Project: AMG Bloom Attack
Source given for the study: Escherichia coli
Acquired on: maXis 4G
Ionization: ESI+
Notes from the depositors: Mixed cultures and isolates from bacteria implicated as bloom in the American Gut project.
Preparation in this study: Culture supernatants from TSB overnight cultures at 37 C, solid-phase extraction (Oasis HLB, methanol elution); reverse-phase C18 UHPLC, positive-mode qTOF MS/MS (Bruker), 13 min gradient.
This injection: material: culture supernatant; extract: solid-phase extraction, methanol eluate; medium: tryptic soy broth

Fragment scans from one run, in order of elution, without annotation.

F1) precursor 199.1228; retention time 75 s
1) 199.1235 / 580
2) 176.0562 / 65
3) 155.0229 / 50
4) 153.0637 / 147
5) 142.0925 / 54
6) 106.0737 / 88
7) 105.0699 / 999
8) 91.0514 / 62
9) 86.0981 / 44
10) 79.0479 / 43

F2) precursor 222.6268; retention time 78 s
1) 201.1190 / 196
2) 197.1316 / 301
3) 175.1201 / 207
4) 173.1285 / 523
5) 150.0882 / 164
6) 131.0514 / 174
7) 130.0489 / 992
8) 115.9409 / 153
9) 115.0817 / 167
10) 84.0442 / 999

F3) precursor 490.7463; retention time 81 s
1) 361.6911 / 104
2) 361.1892 / 422
3) 360.6875 / 999
4) 341.1823 / 81
5) 245.1279 / 65
6) 244.1293 / 69
7) 229.1541 / 64
8) 129.1012 / 86
9) 116.0704 / 126
10) 110.0708 / 124

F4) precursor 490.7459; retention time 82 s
1) 361.6901 / 80
2) 361.1885 / 374
3) 360.6869 / 999
4) 341.1816 / 61
5) 245.1276 / 63
6) 244.1294 / 82
7) 229.1568 / 67
8) 129.1020 / 62
9) 116.0699 / 122
10) 110.0712 / 98

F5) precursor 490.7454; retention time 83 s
1) 361.6911 / 98
2) 361.1895 / 395
3) 360.6873 / 999
4) 261.1221 / 47
5) 245.1276 / 48
6) 244.1302 / 75
7) 229.1550 / 50
8) 129.1022 / 83
9) 116.0700 / 119
10) 110.0703 / 97

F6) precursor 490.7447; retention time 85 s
1) 361.6886 / 88
2) 361.1887 / 368
3) 360.6869 / 999
4) 261.1234 / 40
5) 245.1269 / 37
6) 244.1273 / 45
7) 129.1014 / 95
8) 116.0702 / 124
9) 110.0703 / 127
10) 84.0798 / 35

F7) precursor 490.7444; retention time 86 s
1) 361.6894 / 90
2) 361.1886 / 443
3) 360.6859 / 999
4) 245.1282 / 41
5) 244.1289 / 44
6) 229.1545 / 44
7) 129.1008 / 93
8) 116.0698 / 143
9) 110.0699 / 125
10) 84.0804 / 39

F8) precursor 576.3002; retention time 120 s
1) 576.2959 / 538
2) 428.2159 / 288
3) 419.7198 / 286
4) 331.1606 / 313
5) 314.1713 / 999
6) 266.1250 / 287
7) 245.1292 / 299
8) 217.1189 / 418
9) 120.0805 / 296
10) 110.0708 / 370

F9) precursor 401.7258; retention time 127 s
1) 396.2592 / 126
2) 299.2073 / 258
3) 245.1325 / 116
4) 244.1287 / 999
5) 227.1024 / 176
6) 147.0757 / 350
7) 136.0749 / 229
8) 130.0488 / 123
9) 129.1018 / 161
10) 84.0800 / 342

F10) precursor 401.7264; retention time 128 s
1) 396.2619 / 100
2) 299.2076 / 195
3) 261.1242 / 103
4) 245.1324 / 100
5) 244.1292 / 999
6) 227.1019 / 131
7) 147.0763 / 306
8) 136.0753 / 221
9) 129.1016 / 142
10) 84.0803 / 316

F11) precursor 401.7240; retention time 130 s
1) 396.2588 / 117
2) 299.2057 / 253
3) 245.1304 / 112
4) 244.1276 / 999
5) 227.1014 / 186
6) 147.0754 / 334
7) 136.0746 / 272
8) 130.0482 / 148
9) 129.1009 / 218
10) 84.0800 / 441

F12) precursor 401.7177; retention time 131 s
1) 396.2520 / 122
2) 299.2015 / 252
3) 245.1282 / 102
4) 244.1237 / 999
5) 227.0978 / 171
6) 147.0728 / 338
7) 136.0723 / 272
8) 130.0461 / 166
9) 129.0991 / 220
10) 84.0784 / 445

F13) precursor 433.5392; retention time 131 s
1) 388.6613 / 432
2) 388.1603 / 999
3) 314.1633 / 216
4) 285.0946 / 210
5) 221.0983 / 237
6) 217.1136 / 465
7) 110.0686 / 346
8) 101.0684 / 160
9) 86.0941 / 197
10) 84.0422 / 162

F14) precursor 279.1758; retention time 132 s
1) 256.1555 / 88
2) 230.1413 / 267
3) 212.1316 / 59
4) 208.1494 / 53
5) 129.0967 / 565
6) 117.0687 / 59
7) 116.0655 / 999
8) 86.0928 / 204
9) 84.0771 / 260
10) 84.0410 / 66

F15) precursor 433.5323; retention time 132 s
1) 388.6554 / 458
2) 388.1545 / 999
3) 314.1587 / 192
4) 285.0903 / 216
5) 221.0950 / 251
6) 217.1105 / 448
7) 110.0662 / 370
8) 101.0661 / 196
9) 86.0927 / 212
10) 84.0405 / 232

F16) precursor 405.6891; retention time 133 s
1) 244.1162 / 389
2) 181.0878 / 151
3) 147.0676 / 106
4) 147.0360 / 99
5) 136.0678 / 999
6) 130.0420 / 77
7) 129.0950 / 156
8) 120.0740 / 88
9) 119.0422 / 120
10) 91.0482 / 88

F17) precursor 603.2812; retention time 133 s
1) 603.2817 / 999
2) 504.2192 / 59
3) 407.1712 / 99
4) 245.1184 / 71
5) 244.1162 / 649
6) 233.1158 / 60
7) 197.1179 / 83
8) 169.1244 / 110
9) 147.0682 / 152
10) 136.0682 / 94

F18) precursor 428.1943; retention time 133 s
1) 380.6528 / 356
2) 380.1512 / 999
3) 314.1567 / 236
4) 296.1432 / 219
5) 269.0934 / 474
6) 217.1061 / 524
7) 183.1393 / 279
8) 110.0654 / 583
9) 101.0651 / 281
10) 86.0910 / 510

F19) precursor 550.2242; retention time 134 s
1) 550.2245 / 490
2) 533.2179 / 257
3) 532.2156 / 999
4) 234.0926 / 154
5) 227.0978 / 210
6) 193.0469 / 144
7) 165.0542 / 193
8) 137.0614 / 235
9) 110.0631 / 681
10) 86.0897 / 116

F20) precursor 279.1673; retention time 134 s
1) 256.1421 / 68
2) 230.1337 / 308
3) 212.1256 / 135
4) 129.0928 / 678
5) 120.0723 / 106
6) 117.0663 / 96
7) 116.0621 / 999
8) 86.0900 / 399
9) 84.0743 / 365
10) 84.0377 / 113

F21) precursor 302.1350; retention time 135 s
1) 261.1017 / 405
2) 244.1082 / 811
3) 233.1080 / 383
4) 227.0843 / 410
5) 197.1121 / 999
6) 169.1188 / 422
7) 147.0634 / 346
8) 136.0641 / 865
9) 130.0382 / 681
10) 84.0366 / 706

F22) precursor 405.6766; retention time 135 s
1) 244.1088 / 365
2) 233.1449 / 144
3) 147.0643 / 131
4) 136.0636 / 999
5) 130.0380 / 92
6) 129.0905 / 246
7) 120.0701 / 275
8) 91.0462 / 129
9) 86.0890 / 309
10) 84.0728 / 101

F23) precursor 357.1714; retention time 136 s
1) 339.1632 / 349
2) 226.0922 / 950
3) 213.1223 / 278
4) 148.0426 / 943
5) 130.0337 / 289
6) 129.0867 / 962
7) 102.0424 / 333
8) 86.0860 / 999
9) 84.0704 / 372
10) 84.0340 / 505

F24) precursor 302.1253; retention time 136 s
1) 244.0988 / 360
2) 227.0781 / 232
3) 197.1051 / 472
4) 187.0868 / 210
5) 183.0914 / 216
6) 136.0580 / 427
7) 130.0336 / 321
8) 127.1082 / 226
9) 86.0861 / 999
10) 84.0337 / 325

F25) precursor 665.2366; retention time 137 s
1) 665.2370 / 999
2) 463.1654 / 412
3) 435.1733 / 267
4) 366.1242 / 177
5) 350.0938 / 128
6) 300.1210 / 148
7) 229.0918 / 325
8) 203.0788 / 762
9) 136.0596 / 385
10) 86.0859 / 139

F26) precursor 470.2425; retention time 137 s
1) 470.2422 / 999
2) 357.1712 / 494
3) 339.1989 / 149
4) 302.1346 / 222
5) 211.1192 / 278
6) 183.1272 / 349
7) 169.1135 / 176
8) 147.0587 / 266
9) 130.0340 / 154
10) 86.0856 / 299

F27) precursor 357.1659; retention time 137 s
1) 339.1578 / 301
2) 226.0890 / 850
3) 213.1193 / 228
4) 148.0408 / 890
5) 130.0324 / 288
6) 129.0846 / 737
7) 102.0411 / 281
8) 86.0846 / 999
9) 84.0690 / 290
10) 84.0329 / 485

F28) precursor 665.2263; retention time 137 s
1) 665.2262 / 307
2) 463.1574 / 291
3) 435.1668 / 267
4) 366.1171 / 90
5) 300.1161 / 314
6) 229.0879 / 484
7) 203.0756 / 999
8) 201.0968 / 170
9) 136.0573 / 239
10) 86.0848 / 118

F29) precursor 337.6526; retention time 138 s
1) 299.1668 / 329
2) 261.0890 / 233
3) 244.0971 / 650
4) 233.0992 / 272
5) 143.0984 / 460
6) 136.0573 / 561
7) 129.0852 / 376
8) 120.0641 / 216
9) 116.0548 / 999
10) 84.0693 / 679

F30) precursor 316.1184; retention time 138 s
1) 273.0973 / 113
2) 272.0948 / 999
3) 229.1210 / 333
4) 213.0561 / 143
5) 201.0940 / 269
6) 200.1210 / 210
7) 188.0661 / 191
8) 183.0970 / 164
9) 112.0694 / 150
10) 104.0367 / 161
